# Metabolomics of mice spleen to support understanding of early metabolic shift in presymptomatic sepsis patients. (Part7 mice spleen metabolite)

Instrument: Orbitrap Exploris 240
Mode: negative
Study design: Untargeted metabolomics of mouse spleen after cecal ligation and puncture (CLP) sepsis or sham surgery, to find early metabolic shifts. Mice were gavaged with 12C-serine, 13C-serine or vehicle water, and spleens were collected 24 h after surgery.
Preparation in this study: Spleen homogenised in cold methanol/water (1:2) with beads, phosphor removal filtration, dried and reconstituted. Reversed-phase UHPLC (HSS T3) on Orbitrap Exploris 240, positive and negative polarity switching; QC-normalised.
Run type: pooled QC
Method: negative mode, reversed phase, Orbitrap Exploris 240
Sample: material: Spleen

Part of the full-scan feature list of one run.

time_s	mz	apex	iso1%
380	740.401	1.7e5	39
380	546.212	1.5e5	-
380	529.282	1.5e5	-
380	357.025	1.5e5	-
380	536.309	1.4e5	-
380	314.133	1.4e5	-
380	689.399	1.2e5	59
380	415.220	1.1e5	-
380	359.113	1.1e5	-
380	318.044	9.1e4	-
380	306.146	8.9e4	-
380	517.236	7.8e4	-
380	627.230	7.4e4	-
380	480.208	6.9e4	-
380	333.077	6.8e4	-
380	465.055	6.6e4	-
380	255.152	6.3e4	-
380	407.193	6.1e4	-
380	342.058	6.0e4	-
380	542.998	6.0e4	-
380	727.335	2.5e5	83
380	328.073	2.5e5	-
380	523.314	2.4e5	-
380	576.226	2.3e5	-
380	314.209	2.0e5	-
380	560.367	1.5e5	-
380	596.306	1.3e5	-
380	387.056	9.5e4	-
380	438.074	7.5e4	-
381	834.402	2.3e5	72
381	442.065	9.1e4	-
381	476.216	6.4e4	-
382	165.019	3.6e5	-
382	691.817	2.6e5	73
382	427.175	1.7e5	-
382	121.029	1.7e5	-
382	454.195	1.1e5	-
382	505.192	2.3e5	-
382	625.819	1.9e5	85
382	493.304	1.7e5	-
382	239.903	1.4e5	-
382	259.130	1.2e5	-
382	691.392	7.8e4	-
383	102.949	3.3e5	-
383	408.063	3.2e5	22
383	595.271	2.8e5	25
383	755.367	2.8e5	80
383	517.255	2.7e5	27
383	648.301	2.6e5	67
383	331.141	2.3e5	-
383	398.034	2.3e5	-
383	260.104	2.2e5	-
383	402.178	2.0e5	-
383	527.286	1.8e5	-
383	481.278	1.5e5	-
383	544.275	1.4e5	32
383	528.268	1.3e5	-
383	679.823	1.2e5	53
383	762.429	1.1e5	-
383	803.367	9.1e4	-
383	472.058	7.8e4	-
383	388.005	7.8e4	-
383	485.223	7.5e4	-
383	353.036	7.2e4	-
383	400.030	6.8e4	-
383	772.458	6.4e4	-
383	257.913	6.3e4	-
383	698.379	6.1e4	-
383	389.013	5.7e4	-
384	364.188	3.3e5	-
384	444.197	3.1e5	23
384	366.180	2.1e5	16
384	346.181	1.3e5	-
384	401.204	9.2e4	-
384	393.199	7.0e4	-
384	478.181	5.7e4	-
384	293.114	4.0e5	20
384	261.088	3.4e5	-
384	709.859	3.1e5	85
384	344.219	2.3e5	19
384	772.846	1.3e5	90
384	376.209	9.4e4	-
384	473.208	9.3e4	-
384	438.037	7.5e4	-
385	539.258	2.7e5	27
385	690.347	2.2e5	40
385	419.042	1.9e5	-
385	336.106	1.6e5	-
385	376.040	1.2e5	-
385	409.014	1.1e5	-
385	374.044	8.8e4	-
385	342.106	6.7e4	-
386	304.130	3.4e5	19
386	406.050	2.1e5	-
386	483.208	7.6e4	-
386	778.458	1.7e5	41
386	651.303	1.4e5	66
387	788.935	4.9e5	90
387	438.073	4.0e5	23
387	715.824	3.4e5	73
